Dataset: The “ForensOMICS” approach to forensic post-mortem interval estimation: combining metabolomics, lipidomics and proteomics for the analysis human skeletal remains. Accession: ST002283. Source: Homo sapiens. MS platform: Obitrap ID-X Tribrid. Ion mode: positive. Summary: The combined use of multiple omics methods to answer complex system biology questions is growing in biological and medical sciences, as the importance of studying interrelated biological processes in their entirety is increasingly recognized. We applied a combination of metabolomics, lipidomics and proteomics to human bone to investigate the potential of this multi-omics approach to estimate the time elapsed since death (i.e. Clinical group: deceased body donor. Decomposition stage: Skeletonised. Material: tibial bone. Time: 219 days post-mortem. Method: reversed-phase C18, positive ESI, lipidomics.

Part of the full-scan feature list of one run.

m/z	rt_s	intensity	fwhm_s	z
913.469	115	3.9e5	4	-
993.747	115	3.1e5	17	-
524.374	115	2.9e5	5	-
922.666	115	2.6e5	8	-
357.147	115	2.5e5	6	-
609.401	115	2.3e5	5	-
1001.521	115	2.1e5	5	-
902.627	115	1.9e5	8	-
476.306	115	1.9e5	4	-
861.669	115	1.9e5	7	-
409.372	115	1.8e5	5	-
358.295	118	3.3e5	8	-
356.280	118	2.8e5	11	-
593.088	118	2.3e5	7	-
696.443	118	7.3e5	6	-
849.558	118	7.1e5	6	1
408.368	118	6.1e5	24	-
741.502	118	5.6e5	5	1
602.443	118	5.0e5	8	-
799.518	118	4.5e5	3	-
744.467	118	4.4e5	4	-
964.713	118	3.9e5	3	-
469.393	118	3.9e5	11	-
700.441	118	3.3e5	6	-
755.995	118	3.2e5	4	-
395.363	118	3.1e5	4	-
882.568	118	2.8e5	6	-
811.600	118	2.8e5	7	-
717.518	118	2.7e5	14	-
546.373	118	2.6e5	4	2
487.361	118	2.6e5	2	-
1009.741	118	2.4e5	12	-
651.455	118	2.2e5	5	-
423.388	118	2.1e5	3	-
749.540	118	2.1e5	13	-
585.476	118	2.0e5	11	-
800.020	118	2.0e5	7	-
767.545	118	1.9e5	6	-
403.368	118	1.8e5	5	-
924.641	118	1.7e5	16	-
732.441	119	6.7e5	6	-
507.318	119	6.0e5	2	-
418.368	119	5.1e5	6	-
371.163	119	5.0e5	6	-
539.383	119	3.7e5	4	-
583.409	119	3.0e5	6	-
711.970	119	2.8e5	4	-
733.481	119	2.6e5	7	2
757.035	119	2.1e5	13	-
891.201	119	2.0e5	6	3
705.516	119	2.0e5	4	-
813.168	119	5.7e5	6	3
524.360	119	3.0e5	3	-
510.032	119	2.3e5	6	-
627.101	119	2.0e5	4	-
612.427	119	2.0e5	13	-
666.130	119	1.7e5	12	-
823.512	119	1.7e5	3	-
817.642	119	1.7e5	18	-
808.497	120	2.1e5	7	-
712.466	120	3.5e5	6	-
689.454	120	3.4e5	9	2
752.521	120	2.2e5	9	-
874.571	120	2.0e5	4	-
617.464	120	1.7e5	7	-
1080.795	122	5.4e5	11	1
800.520	122	4.7e5	13	-
1184.731	122	4.5e5	8	-
656.415	122	4.4e5	5	-
880.614	122	3.7e5	9	-
1125.826	122	3.7e5	11	-
502.348	122	2.8e5	6	-
942.634	122	2.6e5	6	1
667.442	122	2.6e5	6	2
617.433	122	2.5e5	5	-
1053.768	122	2.4e5	11	-
830.546	122	2.2e5	6	-
945.649	122	2.1e5	11	-
834.575	122	1.9e5	11	-
779.048	122	1.7e5	9	-
443.335	122	1.6e5	3	-
708.489	122	1.6e5	15	-
812.834	122	4.1e5	6	-
789.490	122	3.2e5	7	-
480.334	122	2.8e5	7	-
789.823	122	2.1e5	7	-
1183.229	123	6.0e5	8	2
572.433	123	6.0e5	13	-
807.515	123	4.7e5	6	-
519.377	123	4.4e5	2	-
1192.744	123	4.1e5	8	2
595.420	123	3.6e5	5	2
612.388	123	3.4e5	3	1
746.525	123	3.1e5	7	-
857.518	123	3.1e5	2	-
759.517	123	3.0e5	5	-
458.322	123	2.8e5	4	-
627.436	123	2.7e5	8	-
551.896	123	2.5e5	6	-
578.437	123	2.3e5	7	2
514.357	123	2.3e5	6	-
514.393	123	2.0e5	8	-
517.370	123	1.8e5	6	-
464.373	123	1.8e5	24	-
467.414	123	1.7e5	7	-
854.582	123	6.7e5	6	1
898.608	123	4.4e5	6	1
607.457	123	3.2e5	5	-
1184.231	124	7.0e5	9	-
801.523	124	2.4e5	10	-
1191.742	124	5.7e5	8	2
758.514	124	4.9e5	6	-
573.407	124	3.3e5	6	2
509.698	124	2.2e5	18	-
790.550	124	1.9e5	14	-
888.110	124	1.8e5	14	-
1190.236	125	5.1e5	6	2
549.062	125	3.8e5	4	-
551.394	125	3.8e5	5	-
491.292	125	2.7e5	3	-
385.179	125	2.3e5	7	-
789.155	125	2.2e5	8	-
636.478	125	2.2e5	6	2
893.555	125	1.7e5	4	-
1014.130	125	1.7e5	6	-
448.839	125	1.7e5	23	-
370.295	125	1.6e5	8	-
507.368	126	3.6e5	8	-
793.827	126	2.6e5	4	3
1147.710	126	2.3e5	7	2
671.450	126	1.9e5	3	-
528.408	126	4.3e5	8	-
470.332	126	2.7e5	3	-
514.376	126	2.3e5	10	2
496.306	127	4.6e5	5	1
814.530	127	3.4e5	5	1
440.358	127	3.3e5	8	-
1198.748	127	3.3e5	5	2
529.381	127	3.0e5	6	2
484.383	127	2.7e5	12	-
536.390	127	2.2e5	9	-
607.959	127	1.9e5	9	-
665.499	127	1.8e5	8	-
1191.239	127	4.2e5	6	-
485.356	128	2.9e5	8	2
760.477	128	2.6e5	5	-
452.280	128	1.9e5	5	-
724.509	128	1.9e5	4	-
406.280	128	1.8e5	4	-
498.400	129	6.0e5	7	1
371.327	129	2.9e5	5	-
463.343	129	2.7e5	10	2
1155.219	130	2.2e5	7	2
694.520	130	2.4e5	9	2
441.329	130	1.9e5	8	-
492.865	131	2.5e5	6	-
902.519	131	1.9e5	7	-
520.355	131	3.6e5	6	-
716.451	131	1.8e5	4	-
820.597	132	5.4e5	9	1
740.589	132	4.5e5	5	1
864.623	132	2.9e5	18	-
488.358	132	2.4e5	14	-
908.649	132	2.0e5	9	-
475.297	132	1.7e5	6	-
470.350	133	3.7e5	10	-
695.530	133	3.5e5	6	1
828.544	133	2.7e5	5	-
444.332	133	2.4e5	6	-
352.251	133	2.4e5	4	-
492.324	133	1.9e5	5	-
862.526	133	1.9e5	6	-
619.438	133	2.5e5	6	-
1154.717	133	2.3e5	6	-
425.307	133	2.0e5	5	-
668.982	133	1.7e5	7	-
776.571	134	7.9e5	6	1
834.613	134	7.5e5	10	1
913.558	134	6.4e5	10	1
668.481	134	6.1e5	10	-
1168.849	134	3.9e5	5	-
636.779	134	3.7e5	3	-
361.222	134	3.7e5	4	-
519.042	134	3.5e5	4	-
702.499	134	3.4e5	18	-
491.875	134	3.0e5	7	-
520.338	134	2.9e5	5	-
666.131	134	2.9e5	10	-
1037.773	134	2.5e5	4	-
709.546	134	2.3e5	3	1
1121.704	134	2.3e5	2	-
675.475	134	1.9e5	8	-
640.535	134	1.9e5	15	-
877.663	134	1.9e5	3	-
586.451	134	1.8e5	5	-
542.425	134	1.8e5	15	-
945.650	134	1.7e5	9	-
572.463	134	1.7e5	5	-
837.088	134	1.6e5	13	-
690.494	134	6.4e5	31	-
